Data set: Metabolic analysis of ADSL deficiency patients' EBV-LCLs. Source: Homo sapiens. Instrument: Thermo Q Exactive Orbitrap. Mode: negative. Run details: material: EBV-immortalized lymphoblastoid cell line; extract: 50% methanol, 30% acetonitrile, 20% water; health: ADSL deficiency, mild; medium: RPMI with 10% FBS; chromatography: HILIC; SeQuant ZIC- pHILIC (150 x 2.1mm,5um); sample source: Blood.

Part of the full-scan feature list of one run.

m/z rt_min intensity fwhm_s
97.048 12.44 1.1e5 15
336.877 12.44 8.5e4 14
428.848 12.47 1.3e5 9
177.092 12.47 1.2e5 13
177.940 12.47 1.0e5 9
782.983 12.47 7.1e4 9
155.071 12.49 1.7e5 20
298.047 12.49 1.3e5 9
207.103 12.49 1.2e5 6
335.102 12.49 8.9e4 26
78.952 12.49 8.8e4 13
289.033 12.51 5.3e5 11
96.979 12.51 4.5e5 6
587.031 12.51 1.8e5 11
663.026 12.51 1.7e5 9
94.030 12.51 1.4e5 118
187.098 12.51 9.1e4 18
127.015 12.51 8.5e4 9
296.869 12.51 8.2e4 20
125.900 12.53 2.5e5 10
387.011 12.53 1.8e5 10
117.056 12.53 1.3e5 341
120.046 12.53 8.2e4 9
135.945 12.53 7.6e4 19
129.056 12.55 4.9e5 228
132.030 12.55 2.1e5 11
685.008 12.55 1.9e5 10
146.046 12.55 1.7e5 31
582.812 12.55 6.5e4 25
392.858 12.55 5.7e4 19
289.116 12.57 3.0e5 9
98.956 12.57 1.7e5 11
93.009 12.57 1.5e5 14
219.164 12.57 1.1e5 47
145.087 12.57 8.2e4 14
152.072 12.57 7.3e4 10
175.036 12.59 3.1e5 9
171.031 12.59 9.1e4 8
96.980 12.61 3.9e5 10
161.046 12.61 1.8e5 164
119.035 12.61 8.2e4 6
123.009 12.61 6.6e4 28
108.046 12.61 6.0e4 18
193.072 12.61 6.0e4 8
72.009 12.63 7.6e4 9
109.030 12.63 6.4e4 9
227.129 12.63 6.2e4 21
169.123 12.63 5.9e4 9
170.090 12.63 5.3e4 31
532.842 12.65 3.0e5 61
630.819 12.65 2.9e5 50
826.773 12.65 1.1e5 10
155.108 12.65 9.7e4 28
196.933 12.65 7.3e4 24
180.522 12.65 6.7e4 9
215.002 12.65 6.6e4 38
182.997 12.65 6.3e4 10
281.003 12.65 6.3e4 21
108.022 12.65 6.2e4 13
425.082 12.65 5.8e4 8
730.761 12.65 5.8e4 10
346.995 12.65 5.5e4 20
110.000 12.65 5.3e4 30
80.965 12.68 4.2e5 10
460.028 12.68 1.1e5 9
85.004 12.68 1.0e5 20
374.847 12.68 7.4e4 26
180.067 12.68 6.9e4 18
129.039 12.68 6.0e4 13
294.872 12.70 9.9e4 15
140.035 12.70 5.5e4 24
103.059 12.70 5.5e4 8
112.052 12.70 4.5e4 34
92.022 12.72 1.4e5 324
272.000 12.72 1.1e5 6
196.867 12.72 8.0e4 10
164.083 12.72 7.3e4 9
139.040 12.72 6.4e4 18
680.789 12.72 6.4e4 16
72.993 12.72 5.7e4 5
646.785 12.72 5.4e4 30
98.956 12.74 2.7e5 21
216.981 12.74 2.6e5 84
76.970 12.74 2.4e5 54
631.800 12.74 7.1e4 14
144.030 12.74 6.9e4 40
332.004 12.74 6.6e4 19
139.007 12.74 5.6e4 20
253.217 12.74 4.9e4 13
434.865 12.76 3.0e5 57
471.078 12.76 2.8e5 9
125.900 12.76 2.1e5 20
319.044 12.76 1.8e5 16
219.187 12.76 1.1e5 319
205.160 12.76 7.3e4 11
128.035 12.78 4.5e5 76
259.023 12.78 3.1e5 11
186.046 12.78 2.2e5 10
198.893 12.80 2.1e5 39
199.007 12.80 1.8e5 51
198.992 12.80 1.3e5 33
357.000 12.80 9.0e4 10
750.778 12.80 8.4e4 19
149.009 12.80 8.4e4 6
126.020 12.80 5.4e4 13
97.960 12.80 4.6e4 8
115.040 12.82 5.3e5 127
266.741 12.82 7.2e4 24
338.067 12.82 6.9e4 20
137.001 12.82 6.1e4 23
323.029 12.82 6.0e4 15
95.976 12.82 5.6e4 27
298.963 12.84 3.3e5 30
500.973 12.84 1.8e5 11
652.801 12.84 1.4e5 29
202.982 12.84 1.2e5 45
97.041 12.84 1.0e5 71
275.089 12.84 9.4e4 8
139.023 12.84 6.8e4 10
166.965 12.84 6.0e4 8
241.058 12.84 5.4e4 9
456.847 12.86 1.5e5 30
71.014 12.86 8.4e4 317
480.983 12.86 7.1e4 16
94.993 12.86 6.0e4 11
185.046 12.86 5.4e4 60
178.884 12.89 4.1e5 39
325.520 12.89 1.9e5 9
354.839 12.89 9.3e4 25
424.978 12.89 8.2e4 14
125.024 12.89 8.1e4 70
230.986 12.89 6.0e4 97
170.102 12.89 5.8e4 45
196.886 12.89 5.7e4 21
156.949 12.89 5.7e4 21
211.098 12.89 4.8e4 19
194.900 12.91 3.7e5 34
282.963 12.91 2.3e5 10
184.958 12.91 1.8e5 10
303.084 12.91 1.3e5 10
742.070 12.91 1.1e5 11
652.048 12.91 1.0e5 10
198.899 12.91 9.9e4 30
150.971 12.91 8.6e4 16
282.953 12.91 8.5e4 11
309.507 12.91 6.8e4 11
141.019 12.91 6.1e4 9
180.981 12.91 4.7e4 46
131.013 12.93 7.9e4 9
386.980 12.93 6.2e4 6
179.884 12.93 6.0e4 19
112.999 12.93 5.6e4 28
145.014 12.93 5.0e4 61
98.967 12.95 2.8e5 35
554.824 12.95 1.6e5 29
125.097 12.95 1.1e5 279
220.900 12.95 9.7e4 67
674.783 12.95 7.1e4 19
598.788 12.95 6.1e4 20
374.835 12.95 4.9e4 13
201.976 12.95 4.8e4 35
336.888 12.97 3.0e5 68
201.990 12.97 2.2e5 37
576.806 12.97 1.1e5 25
254.876 12.97 7.5e4 71
176.944 12.97 6.3e4 8
574.798 12.97 6.3e4 21
96.985 12.99 7.3e4 11
140.986 12.99 7.0e4 33
284.911 12.99 7.0e4 18
100.004 12.99 6.8e4 302
196.976 12.99 6.2e4 28
570.790 12.99 5.9e4 11
231.051 13.01 7.1e4 37
253.145 13.01 6.2e4 61
183.077 13.01 5.3e4 113
181.014 13.01 5.1e4 62
611.146 13.03 4.2e5 14
305.069 13.03 3.9e5 13
387.046 13.03 8.7e4 9
220.976 13.03 7.3e4 37
219.142 13.03 5.6e4 45
118.051 13.03 5.5e4 47
310.994 13.03 5.4e4 27
73.030 13.05 4.3e5 20
289.068 13.05 2.9e5 9
209.030 13.05 7.3e4 29
281.003 13.05 6.7e4 22
140.966 13.05 6.1e4 13
114.056 13.08 3.9e5 94
125.900 13.08 1.6e5 11
358.870 13.08 1.4e5 61
99.056 13.08 1.0e5 219
275.872 13.08 5.7e4 27
279.233 13.08 4.7e4 33
96.973 13.10 1.9e5 15
528.959 13.10 1.2e5 24
236.024 13.10 9.4e4 8
478.829 13.10 7.8e4 29
271.058 13.10 6.6e4 8
274.873 13.12 3.5e5 29
527.974 13.12 8.5e4 30
263.976 13.12 6.2e4 18
109.030 13.12 5.8e4 11
176.896 13.12 4.8e4 15
156.030 13.12 4.6e4 23
144.030 13.12 4.5e4 23
186.965 13.14 8.5e4 17
625.949 13.14 7.7e4 23
168.050 13.14 6.1e4 194
72.009 13.14 5.8e4 41
245.067 13.14 5.2e4 63
268.740 13.14 4.9e4 9
228.921 13.14 4.5e4 19
103.999 13.16 5.7e5 15
85.030 13.16 4.6e5 91
527.956 13.16 4.1e5 24
88.988 13.16 3.3e5 41
744.086 13.16 2.6e5 9
603.967 13.16 9.5e4 19
352.851 13.16 8.6e4 30
529.957 13.16 7.8e4 25
163.025 13.16 6.1e4 37
543.936 13.16 5.6e4 20
269.213 13.16 5.3e4 62
219.208 13.16 4.6e4 19
402.011 13.18 3.9e5 16
238.911 13.18 2.5e5 91
263.475 13.18 2.2e5 20
588.076 13.18 2.1e5 10
249.171 13.18 8.1e4 101
207.051 13.18 6.3e4 13
293.534 13.18 6.1e4 10
214.071 13.18 4.7e4 29
251.148 13.18 4.6e4 9
198.023 13.20 6.4e4 18
274.057 13.20 6.3e4 9
128.072 13.20 4.9e4 55
161.009 13.20 4.8e4 9
98.967 13.22 2.6e5 5
210.992 13.22 6.6e4 27
99.082 13.22 4.6e4 71
96.979 13.24 1.6e5 18
216.919 13.24 1.3e5 10
174.937 13.24 8.1e4 10
336.878 13.24 4.7e4 24
118.942 13.27 1.7e5 10
94.993 13.27 1.2e5 23
314.896 13.27 5.7e4 13
330.902 13.27 5.1e4 27
166.975 13.29 3.9e5 9
80.917 13.29 2.2e5 38
244.952 13.29 6.7e4 6
266.901 13.29 5.3e4 6
261.073 13.31 2.2e5 9
219.165 13.31 1.0e5 208
102.020 13.31 8.3e4 95
153.092 13.31 6.5e4 318
166.023 13.31 6.3e4 91
112.012 13.31 5.5e4 6
158.935 13.31 5.3e4 18
154.966 13.33 4.3e5 42
247.057 13.33 4.0e5 10
229.047 13.33 8.3e4 10
217.072 13.35 4.6e4 52
78.919 13.37 2.5e5 34
94.993 13.37 1.3e5 5
205.035 13.37 1.3e5 39
203.056 13.37 7.3e4 24
478.829 13.37 6.5e4 27
130.095 13.37 5.8e4 50
222.765 13.37 4.7e4 61
103.999 13.39 5.3e5 64
116.929 13.39 4.3e5 29
125.900 13.39 1.6e5 29
124.040 13.39 8.3e4 318
402.834 13.39 7.1e4 50
187.025 13.39 7.1e4 18
97.029 13.39 6.4e4 63
201.041 13.39 5.8e4 8
312.892 13.39 5.1e4 25
374.835 13.39 4.8e4 11
227.129 13.39 4.6e4 48
72.993 13.39 4.5e4 19
191.056 13.41 7.9e4 68
199.098 13.41 6.5e4 290
264.161 13.41 5.8e4 84
219.051 13.41 5.7e4 29
159.030 13.41 5.1e4 43
300.885 13.43 1.2e5 89
111.045 13.43 7.0e4 77
332.860 13.46 5.5e4 36
500.811 13.46 5.3e4 32
92.026 13.46 5.1e4 42
274.057 13.46 5.1e4 6
80.917 13.48 3.7e5 38
260.893 13.48 1.9e5 101
115.004 13.48 1.6e5 56
94.993 13.48 1.4e5 6
96.966 13.48 1.0e5 20
184.062 13.48 9.1e4 67
172.025 13.48 8.5e4 79
330.862 13.48 6.4e4 22
193.035 13.48 6.0e4 43
231.087 13.48 4.9e4 27
139.076 13.48 4.7e4 18
78.919 13.50 3.4e5 23
254.882 13.50 2.0e5 42
252.884 13.50 1.9e5 51
140.072 13.50 1.4e5 74
215.056 13.50 1.2e5 45
187.061 13.50 7.5e4 82
177.040 13.50 7.2e4 55
229.072 13.50 6.4e4 108
147.030 13.52 3.7e5 75
188.093 13.52 6.8e4 217
118.918 13.54 2.0e5 26
290.968 13.54 1.1e5 12
173.045 13.54 1.0e5 118
189.041 13.56 1.7e5 14
238.109 13.56 7.6e4 136
219.209 13.56 5.3e4 19
96.978 13.58 2.0e5 13
380.852 13.58 8.4e4 83
157.014 13.58 4.9e4 18
98.967 13.60 3.0e5 92
175.025 13.60 1.8e5 19
173.082 13.60 1.1e5 337
235.954 13.63 2.0e5 123
604.071 13.63 1.4e5 11
183.103 13.63 5.0e4 42
152.117 13.63 4.8e4 10
155.035 13.65 4.9e4 28
101.024 13.67 4.9e5 41
112.986 13.67 4.2e5 300
175.061 13.67 1.8e5 70
201.077 13.67 7.9e4 74
227.093 13.67 5.9e4 59
125.900 13.69 1.7e5 31
442.018 13.71 2.1e5 27
313.931 13.71 1.1e5 43
245.103 13.71 5.3e4 36
396.817 13.71 4.9e4 29
243.087 13.73 5.3e4 28
197.082 13.77 5.7e4 62
73.030 13.80 4.4e5 69
504.930 13.80 8.6e4 27
122.994 13.80 6.4e4 34
144.975 13.84 5.9e5 90
482.962 13.84 5.6e5 28
123.902 13.84 4.0e5 34
290.988 13.86 8.8e4 126
462.068 13.90 2.3e5 10
126.905 13.90 1.8e5 312
251.962 13.90 7.3e4 34
294.868 13.90 6.9e4 55
366.857 13.90 6.4e4 88
350.861 13.90 4.8e4 13
281.140 13.90 4.6e4 32
239.140 13.94 3.8e5 294
422.088 13.94 6.5e4 9
78.959 13.97 5.7e5 10
248.024 13.97 4.8e4 13
117.019 13.99 3.5e5 81
241.218 14.01 5.1e4 63
134.895 14.05 3.7e5 5
94.993 14.05 2.2e5 34
80.917 14.09 3.3e5 19
142.917 14.09 2.3e5 273
238.128 14.09 1.6e5 321
125.900 14.09 1.6e5 27
110.000 14.09 5.1e4 14
96.977 14.11 2.4e5 12
103.015 14.11 5.0e4 129
134.895 14.13 2.5e5 5
579.028 14.13 1.7e5 10
293.176 14.13 1.1e5 318
224.916 14.16 2.9e5 167
192.920 14.16 1.5e5 203
96.973 14.16 6.1e4 8
137.036 14.18 7.6e4 328
101.024 14.22 3.9e5 37
96.960 14.24 1.7e5 14
164.035 14.24 1.6e5 261
94.978 14.24 5.1e4 31
78.919 14.26 3.1e5 17
94.993 14.28 2.6e5 5
78.959 14.31 4.5e5 15
76.970 14.31 2.1e5 83
125.900 14.31 1.3e5 12
80.917 14.33 3.2e5 5
199.061 14.33 5.7e4 132
215.093 14.33 5.6e4 60
481.978 14.37 7.3e4 46
125.061 14.37 5.2e4 110
80.917 14.39 3.5e5 31
264.909 14.39 1.9e5 185
131.083 14.46 9.5e4 13
226.532 14.46 6.8e4 8
226.030 14.48 5.1e5 10
